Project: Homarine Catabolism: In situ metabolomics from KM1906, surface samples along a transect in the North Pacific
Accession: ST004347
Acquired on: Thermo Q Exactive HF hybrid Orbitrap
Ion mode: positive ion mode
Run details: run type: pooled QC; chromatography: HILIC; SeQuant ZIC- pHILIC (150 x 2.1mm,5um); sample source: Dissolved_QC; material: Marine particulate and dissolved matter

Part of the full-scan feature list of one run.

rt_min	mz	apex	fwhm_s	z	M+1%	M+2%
17.57	203.128	1.9e4	11	-	-	-
17.58	546.752	8.4e4	11	-	-	-
17.58	517.862	3.2e4	17	-	-	-
17.58	754.758	3.0e4	8	-	-	-
17.58	285.964	2.8e4	11	-	-	-
17.58	592.836	2.3e4	9	-	-	-
17.58	584.792	2.0e4	19	-	-	-
17.58	521.819	1.9e4	6	-	-	-
17.58	183.138	1.8e4	42	-	-	-
17.60	264.893	3.5e4	15	-	-	-
17.60	776.740	3.3e4	10	-	-	-
17.60	258.930	3.0e4	12	-	-	-
17.60	597.791	2.4e4	10	-	-	-
17.60	426.852	2.4e4	12	-	-	-
17.60	562.810	2.3e4	17	-	-	-
17.60	240.143	2.2e4	131	-	-	-
17.60	153.128	2.2e4	106	-	-	-
17.60	158.081	1.9e4	14	-	-	-
17.60	416.867	1.9e4	13	-	-	-
17.60	142.086	1.9e4	15	-	-	-
17.62	497.832	7.9e4	9	-	-	-
17.62	502.787	5.4e4	10	-	-	-
17.62	378.879	4.7e4	14	-	-	-
17.62	239.128	2.0e4	25	-	-	-
17.63	541.796	4.5e4	10	-	-	-
17.63	662.769	2.1e4	8	-	-	-
17.63	544.799	2.0e4	17	-	-	-
17.65	421.823	5.1e4	20	-	-	-
17.65	328.834	2.9e4	22	-	-	-
17.65	354.879	2.8e4	17	-	-	-
17.65	640.787	2.8e4	18	-	-	-
17.66	347.880	3.6e4	24	-	-	-
17.66	149.117	1.9e4	85	-	-	-
17.66	294.207	1.9e4	5	-	-	-
17.68	520.356	8.0e4	163	-	-	-
17.68	421.896	2.2e4	17	-	-	-
17.71	284.295	2.1e4	26	-	-	-
17.71	182.979	2.0e4	30	-	-	-
17.72	117.960	4.5e4	262	-	-	-
17.72	108.081	1.9e4	60	-	-	-
17.74	180.045	2.0e4	35	-	-	-
17.74	382.130	1.8e4	9	-	-	-
17.75	166.966	5.5e4	218	-	-	-
17.75	124.040	2.0e4	54	-	-	-
17.82	158.986	7.2e4	151	-	-	-
17.82	513.947	2.3e4	38	-	-	-
17.82	191.968	2.3e4	22	-	-	-
17.82	340.932	2.0e4	15	-	-	-
17.82	70.041	1.9e4	8	-	-	-
17.82	141.139	1.9e4	104	-	-	-
17.83	271.227	1.9e4	74	-	-	-
17.85	86.097	2.1e4	30	-	-	-
17.85	101.108	2.0e4	44	-	-	-
17.85	154.086	2.0e4	14	-	-	-
17.85	90.056	1.9e4	89	-	-	-
17.88	135.117	2.0e4	9	-	-	-
17.91	216.160	1.9e4	35	-	-	-
17.91	252.109	1.8e4	41	-	-	-
17.97	123.081	2.3e4	79	-	-	-
17.97	153.128	2.0e4	64	-	-	-
17.97	195.088	1.9e4	17	-	-	-
18.01	125.082	2.2e4	62	-	-	-
18.02	158.165	2.2e4	150	-	-	-
18.05	153.077	1.9e4	57	-	-	-
18.08	211.170	2.9e4	360	-	-	-
18.08	578.868	2.9e4	125	-	-	-
18.08	114.067	2.2e4	99	-	-	-
18.08	316.188	2.1e4	11	-	-	-
18.08	172.153	1.9e4	22	-	-	-
18.08	186.185	1.9e4	57	-	-	-
18.10	205.086	2.3e4	75	-	-	-
18.16	354.926	8.0e4	12	-	-	-
18.16	359.881	4.3e4	13	-	-	-
18.16	386.819	3.4e4	13	-	-	-
18.16	500.891	2.8e4	110	-	-	-
18.16	190.957	2.2e4	60	-	-	-
18.19	364.837	9.1e4	12	-	-	-
18.19	370.982	1.8e4	7	-	-	-
18.21	77.039	3.5e4	159	-	-	-
18.21	596.879	3.2e4	156	-	-	-
18.21	279.915	2.0e4	11	-	-	-
18.22	213.185	2.4e4	115	-	-	-
18.22	149.014	2.0e4	180	-	-	-
18.22	138.091	1.9e4	21	-	-	-
18.24	85.077	4.6e4	10	-	-	-
18.24	119.086	2.2e4	29	-	-	-
18.24	273.254	1.9e4	14	-	-	-
18.27	393.958	3.0e4	55	-	-	-
18.27	113.060	1.9e4	58	-	-	-
18.27	147.113	1.8e4	8	-	-	-
18.29	165.091	2.0e4	18	-	-	-
18.29	453.369	1.9e4	55	-	-	-
18.29	243.207	1.8e4	31	-	-	-
18.29	227.212	1.8e4	39	-	-	-
18.32	468.942	2.5e4	104	-	-	-
18.32	121.102	2.3e4	22	-	-	-
18.32	404.859	1.9e4	9	-	-	-
18.33	102.067	2.1e4	75	-	-	-
18.33	279.903	2.1e4	20	-	-	-
18.33	180.045	1.8e4	21	-	-	-
18.33	249.185	1.8e4	20	-	-	-
18.35	66.035	1.8e4	62	-	-	-
18.43	115.051	2.3e4	261	-	-	-
18.43	600.850	2.2e4	60	-	-	-
18.43	93.041	2.1e4	13	-	-	-
18.44	582.839	3.9e4	63	-	-	-
18.44	518.902	3.6e4	114	-	-	-
18.44	504.862	3.2e4	140	-	-	-
18.44	109.065	2.1e4	74	-	-	-
18.46	224.100	2.0e4	64	-	-	-
18.47	113.035	1.8e4	59	-	-	-
18.49	674.856	2.0e4	33	-	-	-
18.49	125.973	1.9e4	13	-	-	-
18.49	660.816	1.9e4	21	-	-	-
18.49	284.295	1.9e4	28	-	-	-
18.51	392.960	4.8e4	215	-	-	-
18.51	370.982	2.2e4	23	-	-	-
18.51	191.968	1.9e4	24	-	-	-
18.52	476.892	3.2e4	38	-	-	-
18.52	470.938	2.6e4	255	-	-	-
18.52	111.117	2.0e4	128	-	-	-
18.58	295.973	2.3e4	72	-	-	-
18.58	172.153	1.9e4	50	-	-	-
18.60	547.916	2.0e4	35	-	-	-
18.60	124.040	1.9e4	41	-	-	-
18.60	513.946	1.9e4	27	-	-	-
18.62	95.061	8.8e4	20	-	-	-
18.62	85.052	5.3e4	14	-	-	-
18.62	96.056	5.3e4	18	-	-	-
18.62	86.097	2.8e4	33	-	-	-
18.62	109.076	2.0e4	21	-	-	-
18.62	216.160	1.9e4	93	-	-	-
18.62	144.081	1.9e4	21	-	-	-
18.63	120.056	5.4e4	14	-	-	-
18.63	504.884	3.9e4	54	-	-	-
18.63	142.996	2.4e4	118	-	-	-
18.63	530.406	2.1e4	26	-	-	-
18.63	183.138	1.9e4	17	-	-	-
18.63	125.038	1.8e4	26	-	-	-
18.65	215.016	5.4e4	256	-	-	-
18.65	179.990	1.9e4	25	-	-	-
18.66	122.060	2.3e4	19	-	-	-
18.66	125.973	2.2e4	70	-	-	-
18.66	84.081	2.0e4	19	-	-	-
18.68	113.046	2.0e4	14	-	-	-
18.69	108.045	2.1e4	84	-	-	-
18.69	138.066	2.0e4	104	-	-	-
18.71	440.907	2.9e4	117	-	-	-
18.71	199.054	2.7e4	103	-	-	-
18.71	128.107	2.7e4	254	-	-	-
18.71	378.863	1.8e4	37	-	-	-
18.71	100.025	1.8e4	9	-	-	-
18.72	244.933	2.6e4	251	-	-	-
18.72	186.185	1.9e4	36	-	-	-
18.74	252.109	2.0e4	52	-	-	-
18.74	98.061	1.9e4	50	-	-	-
18.77	358.202	2.2e4	15	-	-	-
18.77	125.082	2.2e4	59	-	-	-
18.77	297.049	2.2e4	10	-	-	-
18.77	280.163	1.8e4	12	-	-	-
18.80	227.212	2.3e4	54	-	-	-
18.82	77.039	4.2e4	77	-	-	-
18.82	128.071	2.6e4	58	-	-	-
18.85	656.846	2.5e4	71	-	-	-
18.85	190.957	2.2e4	33	-	-	-
18.85	194.005	2.0e4	17	-	-	-
18.85	340.348	1.9e4	25	-	-	-
18.85	312.987	1.9e4	97	-	-	-
18.86	300.928	3.2e4	245	-	-	-
18.86	378.863	2.1e4	15	-	-	-
18.86	141.066	1.8e4	42	-	-	-
18.90	365.106	2.3e4	59	-	-	-
18.90	73.040	2.1e4	57	-	-	-
18.91	222.950	6.7e4	121	-	-	-
18.91	321.914	3.3e4	238	-	-	-
18.93	175.119	8.4e4	49	-	-	-
18.93	156.077	2.2e4	112	-	-	-
18.93	358.201	2.2e4	6	-	-	-
18.93	121.101	2.0e4	27	-	-	-
18.94	93.041	2.2e4	25	-	-	-
18.94	234.134	2.0e4	58	-	-	-
18.94	284.295	1.9e4	22	-	-	-
18.96	89.072	4.1e4	225	-	-	-
18.96	345.887	3.6e4	51	-	-	-
18.96	241.216	2.0e4	10	-	-	-
18.96	224.909	1.9e4	17	-	-	-
18.96	674.856	1.8e4	33	-	-	-
18.97	118.123	6.8e4	668	-	-	-
18.97	232.912	4.9e4	135	-	-	-
18.97	239.128	2.3e4	95	-	-	-
18.97	270.909	2.3e4	92	-	-	-
18.97	404.859	2.2e4	61	-	-	-
18.97	117.103	2.2e4	5	-	-	-
18.97	316.189	2.0e4	17	-	-	-
18.97	112.087	2.0e4	42	-	-	-
18.97	105.070	2.0e4	126	-	-	-
18.99	271.943	2.2e4	87	-	-	-
18.99	183.010	2.0e4	28	-	-	-
19.00	210.930	7.0e4	146	-	-	-
19.00	132.066	2.0e4	140	-	-	-
